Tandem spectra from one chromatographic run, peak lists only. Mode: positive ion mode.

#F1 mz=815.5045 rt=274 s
87.0372 220
89.0535 483
117.0856 117
124.0757 110
127.1442 132
131.0654 146
133.0813 999
155.0947 199
165.0878 121
175.0951 167
177.1089 642
199.1227 205
221.1365 384
243.1502 225
247.2040 296
265.1622 360
287.1759 116
291.2300 484
309.1908 134
812.4777 484
813.0064 861
813.5106 985

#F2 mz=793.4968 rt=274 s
87.0386 216
89.0536 536
121.0597 118
124.0759 215
131.0658 142
133.0817 999
146.0900 120
155.0948 218
165.0875 147
175.0932 215
177.1098 823
199.1233 247
221.1371 467
243.1497 264
247.2046 331
265.1636 316
291.2307 402
309.1886 154
335.2593 127
790.4625 448
790.9899 788
791.4921 662

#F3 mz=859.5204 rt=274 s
89.0539 60
124.0782 16
131.0665 17
133.0807 121
144.0732 16
175.0916 21
177.1091 89
199.1222 25
221.1360 50
243.1494 16
247.2026 32
265.1626 26
291.2338 38
335.2577 20
826.5052 39
827.0143 27
827.5140 23
855.5781 20
856.5036 83
857.0289 144
857.5340 151
859.5121 999

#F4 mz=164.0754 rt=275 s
105.0279 999
106.0315 91
164.0754 322

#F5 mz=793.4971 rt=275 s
87.0380 170
89.0538 468
117.0862 114
131.0656 182
133.0812 999
146.0894 123
155.0954 270
165.0889 125
175.0927 200
177.1088 667
199.1232 294
221.1361 462
243.1496 346
247.2033 262
265.1625 193
291.2301 427
292.2353 126
309.1889 144
335.2583 136
790.4641 549
790.9880 776
791.4921 603

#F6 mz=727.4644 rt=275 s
87.0376 180
89.0532 580
102.0616 122
121.0602 123
124.0757 156
131.0650 114
133.0815 999
155.0956 259
165.0878 147
175.0934 152
177.1090 783
199.1228 302
221.1362 463
243.1503 344
247.2025 227
265.1627 206
287.1779 103
291.2311 439
309.1899 108
724.4244 234
724.9387 267
725.4448 143

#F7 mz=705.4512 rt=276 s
89.0535 39
133.0818 74
177.1092 64
199.1227 30
221.1365 45
365.1355 999
366.1389 205

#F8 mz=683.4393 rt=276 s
87.0384 170
89.0537 506
121.0598 141
124.0764 132
131.0660 114
133.0817 999
146.0902 117
155.0954 351
165.0885 157
175.0939 128
177.1091 777
199.1229 323
221.1362 520
243.1495 358
247.2037 261
265.1629 246
291.2303 445
292.2338 118
335.2562 116
680.3988 233
680.9058 237
681.4241 163

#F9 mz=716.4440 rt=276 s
87.0375 180
89.0535 560
133.0810 999
144.0729 257
166.0865 413
177.1092 509
188.0993 312
210.1144 298
221.1358 316
232.1271 345
247.2037 273
254.1429 331
291.2315 569
298.1685 174
311.2004 268
333.2134 254
333.7176 180
355.2290 208
407.2050 249
451.2286 215
495.2562 256
716.4435 542

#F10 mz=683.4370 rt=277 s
85.0949 122
87.0381 147
89.0536 551
121.0601 126
124.0762 130
131.0657 145
133.0818 999
155.0959 365
165.0878 175
175.0934 140
177.1093 918
199.1229 463
221.1365 759
243.1497 429
247.2041 204
265.1634 360
291.2312 473
335.2569 144
680.4009 313
680.9227 357
681.4274 255
681.9318 141

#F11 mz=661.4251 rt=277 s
85.0953 103
87.0379 165
89.0534 554
121.0599 183
124.0756 139
131.0661 103
133.0816 999
146.0899 131
155.0957 297
165.0874 169
175.0929 115
177.1091 833
199.1234 409
209.1141 108
221.1362 495
243.1492 339
247.2044 244
265.1641 258
291.2303 393
658.3878 233
658.8984 214
659.4096 175

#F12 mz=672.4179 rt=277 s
85.0950 157
89.0539 627
133.0818 999
144.0730 297
166.0871 414
177.1089 617
188.1007 345
210.1153 330
221.1357 252
232.1279 317
247.2039 329
254.1417 354
276.1557 243
289.1889 156
291.2303 460
311.1996 274
333.2155 277
407.2041 230
451.2300 344
495.2562 226
609.8503 147
672.4168 351

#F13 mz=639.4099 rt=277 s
85.0946 104
87.0379 148
89.0537 518
121.0601 132
124.0757 114
127.1440 106
131.0653 115
133.0813 999
155.0956 306
165.0876 215
177.1094 909
199.1229 432
209.1139 110
221.1362 602
243.1498 342
247.2044 185
265.1627 257
291.2308 360
335.2577 111
636.3749 288
636.8992 288
637.4016 181

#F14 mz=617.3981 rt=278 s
87.0374 145
89.0536 502
121.0597 173
124.0762 246
131.0653 96
133.0817 999
146.0904 101
147.0767 90
155.0961 337
165.0878 268
175.0930 96
177.1089 913
199.1231 338
209.1153 140
221.1375 490
243.1501 239
247.2041 259
265.1638 169
291.2309 391
614.3599 278
614.8704 188
615.3849 136

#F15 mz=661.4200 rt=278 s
87.0377 137
89.0533 484
121.0604 167
124.0755 144
131.0654 133
133.0816 999
146.0896 129
155.0957 281
165.0876 152
175.0933 102
177.1089 782
199.1228 312
209.1151 105
221.1367 447
243.1492 218
247.2040 281
265.1629 241
291.2313 437
658.3835 429
658.9152 391
659.4136 222
659.9159 96

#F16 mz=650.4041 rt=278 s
89.0536 682
133.0814 999
144.0730 300
166.0867 390
177.1091 652
188.1018 404
210.1138 346
221.1367 202
232.1280 397
247.2040 341
254.1415 372
289.1885 191
291.2309 420
298.1677 176
311.2004 261
333.2144 293
355.2291 202
407.2015 240
451.2322 286
495.2567 256
647.3694 169
650.4066 431

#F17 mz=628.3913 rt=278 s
85.0949 198
89.0535 699
133.0819 999
144.0730 373
165.0873 189
166.0871 379
177.1091 544
188.1008 392
210.1154 367
232.1280 309
247.2035 327
254.1410 317
276.1545 218
291.2308 485
311.2015 276
333.2158 270
355.2278 200
407.2035 246
451.2295 399
495.2548 220
565.3195 212
628.3916 367

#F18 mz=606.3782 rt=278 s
89.0540 692
133.0818 999
144.0733 392
165.0877 197
166.0879 506
177.1087 517
188.1007 381
210.1141 575
221.1355 297
232.1280 432
247.2037 313
254.1407 325
289.1880 239
291.2295 500
311.2006 317
333.2155 295
407.2039 328
451.2295 306
495.2543 238
543.3084 308
603.4023 188
606.3813 268

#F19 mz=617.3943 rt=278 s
85.0945 173
87.0385 160
89.0535 697
121.0599 272
124.0762 193
131.0660 114
133.0812 944
146.0902 123
155.0961 288
165.0886 224
175.0929 110
177.1089 999
199.1228 322
209.1159 111
221.1360 445
243.1503 223
247.2047 303
265.1613 201
291.2311 360
614.3621 471
614.8715 325
615.3847 194

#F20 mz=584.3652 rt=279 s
85.0951 308
89.0540 799
127.1443 213
133.0816 999
144.0729 391
165.0872 233
166.0878 583
177.1097 568
188.1007 444
210.1143 507
232.1282 404
247.2035 384
254.1407 294
289.1895 280
291.2312 509
311.2024 258
333.2143 227
407.2032 376
451.2288 434
495.2572 255
581.3320 259
584.3656 370

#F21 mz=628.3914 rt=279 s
85.0951 183
89.0532 708
133.0813 999
144.0730 227
165.0889 217
166.0860 226
177.1085 533
188.1000 334
210.1150 348
232.1287 338
247.2047 257
254.1420 312
276.1548 243
289.1915 190
291.2307 396
311.2011 343
333.2121 239
407.2027 257
451.2319 291
495.2551 219
625.3597 276
628.3903 266

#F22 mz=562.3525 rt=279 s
85.0954 386
89.0534 808
121.0599 236
133.0816 999
144.0726 430
165.0866 240
166.0874 560
177.1090 608
188.1003 530
210.1146 563
221.1374 312
232.1286 421
247.2041 360
254.1426 423
291.2311 515
311.2009 326
333.2154 265
371.2422 258
407.2009 295
451.2309 259
499.2792 313
559.3828 315

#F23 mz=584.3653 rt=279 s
85.0947 337
89.0531 599
133.0813 999
144.0722 288
165.0881 204
166.0862 321
177.1094 583
188.0999 334
210.1156 342
221.1366 202
232.1280 261
247.2031 263
254.1416 208
276.1558 152
289.1866 163
291.2293 398
311.2009 219
407.2041 243
451.2289 215
495.2609 257
581.3307 256
584.3663 229

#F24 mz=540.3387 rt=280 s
85.0955 307
89.0537 777
121.0599 275
127.1438 239
133.0817 999
144.0734 261
165.0887 212
166.0867 349
177.1098 511
188.1006 359
210.1134 279
221.1357 207
232.1285 290
247.2033 298
254.1404 227
291.2293 298
311.1999 278
407.2019 298
451.2284 271
477.2745 167
495.2543 246
540.3420 191

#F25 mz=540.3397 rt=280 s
85.0952 355
89.0536 799
121.0600 202
133.0819 999
144.0730 323
163.0711 154
165.0879 200
166.0866 362
177.1090 589
188.1005 402
210.1146 274
221.1376 353
232.1279 300
247.2047 165
254.1412 161
291.2306 261
311.1995 206
371.2268 162
407.2062 164
451.2273 163
495.2591 145
540.3370 149

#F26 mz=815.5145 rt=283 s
133.0794 18
175.0931 6
177.1047 9
232.1292 6
729.4191 7
811.4713 7
811.5521 16
812.0001 6
812.5584 14
812.9961 6
813.4839 13
813.5211 10
815.5131 999

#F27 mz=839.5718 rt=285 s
131.0656 6
133.0814 22
134.0863 8
139.0726 5
177.1100 14
184.0688 7
221.1400 7
247.2019 7
273.2245 7
291.2293 7
309.1778 5
317.2476 8
529.3303 6
667.8758 5
760.5452 5
818.5767 6
835.6134 25
836.6204 11
836.9828 8
837.4704 6
837.5580 85
839.5717 999

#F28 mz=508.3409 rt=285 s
85.0953 194
89.0532 481
111.1102 60
127.1434 53
133.0820 390
144.0731 101
166.0881 156
177.1088 195
188.1014 197
210.1147 121
221.1379 67
232.1252 95
254.1395 75
257.1879 52
327.1996 72
375.1987 67
417.2389 110
417.7374 54
495.3889 51
505.3130 72
506.3050 54
508.3339 999

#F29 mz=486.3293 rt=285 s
85.0942 561
89.0529 999
99.1114 280
113.1268 248
127.1449 324
133.0821 781
144.0748 650
165.0887 164
166.0873 564
177.1091 591
188.0998 566
210.1158 371
232.1265 243
247.2032 198
254.1424 471
279.2098 164
289.1597 162
291.2311 266
359.2061 288
360.2032 196
375.1942 243
483.2971 171

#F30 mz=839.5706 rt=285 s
133.0820 5
177.1099 10
835.6180 18
836.4862 8
836.6196 14
837.4377 6
837.5555 38
839.5696 999

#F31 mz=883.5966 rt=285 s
89.0534 5
177.1089 11
879.6423 24
880.6465 11
881.5781 28
881.6506 7
883.5961 999

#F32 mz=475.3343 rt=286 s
89.0533 91
133.0812 95
177.1103 59
473.3452 999

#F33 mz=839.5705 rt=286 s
177.1108 11
835.6173 22
836.6283 13
837.5560 36
839.5705 999

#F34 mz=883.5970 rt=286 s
177.1115 6
879.6415 30
880.6411 13
881.5814 16
881.6509 6
883.5956 999

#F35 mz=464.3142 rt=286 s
85.0948 562
89.0539 782
99.1111 124
113.1276 356
133.0809 999
144.0725 481
163.0711 229
166.0858 660
177.1100 617
188.1001 437
210.1132 370
221.1363 226
232.1335 114
276.1560 186
279.2033 158
283.1754 226
301.7175 124
333.1915 124
373.2101 289
373.7135 167
375.1969 199
443.3482 120

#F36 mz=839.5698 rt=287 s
835.6142 25
836.6249 13
837.5514 14
839.5696 999

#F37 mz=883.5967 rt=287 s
89.0534 5
133.0824 6
177.1118 7
879.6474 25
880.6432 12
881.5718 8
881.6456 8
883.5958 999

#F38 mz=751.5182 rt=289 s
749.5013 10
751.5176 999

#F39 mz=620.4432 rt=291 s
540.0050 22
617.4248 27
620.4435 999

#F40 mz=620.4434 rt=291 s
540.0046 17
617.4257 24
620.4434 999

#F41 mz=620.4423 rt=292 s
540.0056 24
617.4249 20
620.4424 999

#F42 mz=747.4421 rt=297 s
133.0813 62
177.1098 43
389.1688 37
445.2318 999
446.2364 309
447.2398 42
685.5105 31

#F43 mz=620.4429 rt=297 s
540.0030 28
620.4427 999

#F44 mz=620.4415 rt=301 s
540.0045 28
620.4426 999

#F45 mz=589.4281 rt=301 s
87.0377 5
89.0530 8
133.0832 5
177.1095 11
221.1351 6
327.1956 8
395.3655 8
409.3454 65
410.3535 20
413.3780 15
509.4061 24
510.4028 7
510.4338 7
586.4905 8
587.4070 12
589.4274 999

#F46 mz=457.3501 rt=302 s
135.0865 5
135.1140 7
137.1300 5
143.0661 6
189.1587 5
191.1066 6
207.1718 41
215.1408 8
229.1571 25
230.1605 8
231.1716 6
233.1517 25
234.1561 6
247.1674 12
413.3755 6
437.3421 44
438.3464 15
439.3587 17
455.3519 117
455.4112 7
457.3497 999

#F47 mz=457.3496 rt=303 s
87.0366 8
89.0522 6
137.1281 7
163.1422 7
189.1576 11
207.1725 66
229.1573 19
231.1693 8
233.1510 44
247.1685 17
419.3317 7
437.3355 27
438.3547 11
439.3422 7
441.3378 7
455.3508 197
457.3502 999

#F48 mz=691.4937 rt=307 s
133.0815 20
141.0836 17
149.0585 25
184.0753 27
215.0699 16
261.1017 42
266.1629 17
293.2046 18
323.2525 17
355.1453 17
355.2797 39
356.2820 53
360.2151 17
365.1333 17
451.2662 196
452.2788 51
647.9099 18
687.4539 20
688.4220 25
688.4533 33
689.4716 88
691.4917 999

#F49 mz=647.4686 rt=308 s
149.0538 14
175.1338 13
177.1129 17
202.9401 17
208.0762 15
224.1707 14
235.1575 13
252.1254 14
253.1815 13
279.1708 14
298.1750 14
337.1023 186
338.1054 64
395.3737 14
451.2454 14
643.4833 21
644.4332 36
644.9123 13
645.2842 14
645.3940 52
645.4600 73
647.4634 999

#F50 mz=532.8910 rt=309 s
107.0730 37
108.0799 241
117.0863 539
118.0894 94
137.1015 114
146.1104 82
157.1147 59
163.0738 51
175.1024 87
175.1297 361
176.1355 45
177.1314 42
204.1525 122
205.1550 44
233.1756 166
310.2330 40
349.2561 38
493.3296 49
529.3676 82
530.2998 48
530.3762 151
531.3833 999

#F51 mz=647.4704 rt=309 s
133.0814 29
149.1271 12
173.1292 18
193.2030 12
281.2288 12
301.1035 12
337.1051 252
338.1063 32
367.2934 12
457.3298 24
457.3636 17
459.3348 12
519.3068 12
519.8093 12
609.3964 13
627.4409 13
644.3866 31
644.4519 28
644.5088 23
645.4015 69
645.4418 70
647.4690 999

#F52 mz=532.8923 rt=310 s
99.0770 118
108.0810 341
115.0697 158
117.0858 561
137.1032 517
157.1205 66
166.1232 130
175.1302 289
176.1339 55
204.1482 178
233.1703 195
261.1147 57
279.2102 58
291.2076 104
325.2105 74
351.2120 54
370.3360 66
493.3267 74
529.3666 164
530.3361 117
530.3746 213
531.3859 999

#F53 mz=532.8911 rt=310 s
99.0740 168
108.0811 600
115.0702 147
117.0849 846
120.0397 113
133.0815 103
137.1000 311
153.0906 82
157.1200 206
166.1252 225
167.1290 86
173.1171 97
175.1299 478
204.1494 160
233.1720 724
262.1934 97
529.3700 153
530.2914 122
530.3272 113
530.3583 90
530.3947 204
531.3785 999

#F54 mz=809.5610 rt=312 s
89.0524 7
113.1262 7
149.0551 8
177.1086 6
227.1632 7
291.2347 13
337.1021 31
465.3457 8
471.2387 15
495.2557 40
496.2568 18
555.3870 7
599.3503 6
793.5323 6
805.5108 14
805.6002 21
805.9215 6
806.5515 20
807.4554 11
807.5060 19
807.5731 12
809.5598 999

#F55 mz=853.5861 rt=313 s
133.0823 90
166.0872 41
177.1076 42
221.1379 42
383.3127 35
427.3031 42
427.3367 52
515.2700 71
679.4346 49
849.4670 54
849.4977 54
849.5373 66
849.6022 61
850.0091 35
850.5503 73
850.5962 50
850.6304 46
851.0285 46
851.5073 89
851.5724 69
851.9908 65
853.5840 999

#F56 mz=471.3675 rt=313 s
147.1140 12
157.0111 19
189.1112 12
195.1209 78
196.1207 13
231.0164 20
261.1086 15
287.0695 17
389.1725 24
391.3437 87
392.3517 18
409.3437 15
411.3329 21
437.3416 47
438.3479 16
451.3519 12
453.3327 24
455.3539 26
456.3616 24
468.3619 12
469.3392 50
471.3631 999

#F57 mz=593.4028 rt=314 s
393.3509 30
411.3620 999
412.3657 266
413.3677 40
429.3723 70
590.4310 45
591.4265 76
593.4016 133

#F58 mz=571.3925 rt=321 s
81.0256 384
101.0923 255
115.0696 999
117.0865 236
156.0891 211
175.1309 255
177.1062 170
185.1147 955
214.1366 441
215.1451 208
256.0605 139
272.1732 151
302.1743 176
445.2739 139
479.3897 224
491.2801 249
492.2933 151
503.3178 161
553.4262 164
568.3828 356
568.4567 148
569.4018 832

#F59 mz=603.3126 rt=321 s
108.0717 12
175.1304 18
177.1060 20
215.1386 15
265.1025 13
315.0914 16
321.1964 13
327.1962 24
332.2088 14
365.1340 38
409.2279 15
440.3089 13
483.3700 17
523.4155 15
524.4225 19
527.2343 27
600.3639 17
600.4153 18
601.3118 187
601.3813 21
601.4328 41
603.3143 999

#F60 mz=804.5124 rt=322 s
89.0552 45
133.0813 60
166.0839 36
251.1607 36
283.2608 71
325.2003 33
347.2652 49
365.1424 39
369.3010 43
416.2590 34
487.3037 43
491.3472 31
751.7643 34
800.4891 55
800.7991 35
801.4699 53
801.5041 60
801.8048 33
802.0313 79
802.5324 142
802.9303 59
804.5121 999

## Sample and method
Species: Homo sapiens
Instrument: maXis
Clinical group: healthy
Material: skin
Dataset: DrugMetabolism
